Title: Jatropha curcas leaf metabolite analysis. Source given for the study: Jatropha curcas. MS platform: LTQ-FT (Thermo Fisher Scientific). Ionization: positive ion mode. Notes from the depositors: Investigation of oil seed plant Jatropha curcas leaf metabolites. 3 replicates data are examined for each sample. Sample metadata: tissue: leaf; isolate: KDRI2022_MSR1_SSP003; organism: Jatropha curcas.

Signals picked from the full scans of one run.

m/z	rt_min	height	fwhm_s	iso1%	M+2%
379.038	27.69	2.2e4	6	12	51
235.181	27.71	1.1e5	67	16	-
380.032	27.71	5.2e4	8	22	-
309.998	27.74	5.5e4	8	13	-
308.001	27.82	4.7e4	11	-	-
379.039	27.82	2.8e4	20	-	-
469.354	27.82	2.1e4	41	-	-
235.181	27.95	1.1e5	8	-	-
376.038	28.00	1.9e5	22	21	-
308.001	28.00	6.1e4	17	11	-
380.032	28.00	5.7e4	23	22	-
376.029	28.00	4.5e4	205	19	-
379.039	28.00	2.5e4	11	-	-
271.188	28.00	2.3e4	9	19	-
565.156	28.03	4.9e4	11	28	-
587.137	28.03	3.1e4	11	29	-
579.150	28.05	2.9e4	11	37	-
644.313	28.13	7.8e4	8	21	-
377.042	28.13	3.4e4	8	-	-
649.269	28.15	1.0e5	9	34	-
235.181	28.15	8.8e4	6	-	-
471.090	28.23	2.0e5	17	25	3
919.192	28.23	1.3e5	9	45	15
449.094	28.23	1.2e5	12	21	-
449.104	28.23	8.6e4	12	-	-
468.082	28.23	6.6e4	9	60	-
533.060	28.23	3.0e4	17	-	-
224.551	28.23	2.2e4	12	18	-
449.108	28.25	6.1e5	12	26	3
919.172	28.25	3.1e4	9	47	-
471.075	28.25	2.9e4	13	26	-
935.157	28.25	2.7e4	10	50	23
919.136	28.25	2.4e4	10	48	-
377.042	28.25	2.3e4	7	-	-
224.550	28.25	2.3e4	10	17	-
285.058	28.28	2.8e4	15	-	-
471.084	28.28	2.7e4	15	-	-
379.039	28.33	2.3e4	18	-	-
380.032	28.35	4.1e4	8	-	-
377.042	28.38	2.6e4	11	-	-
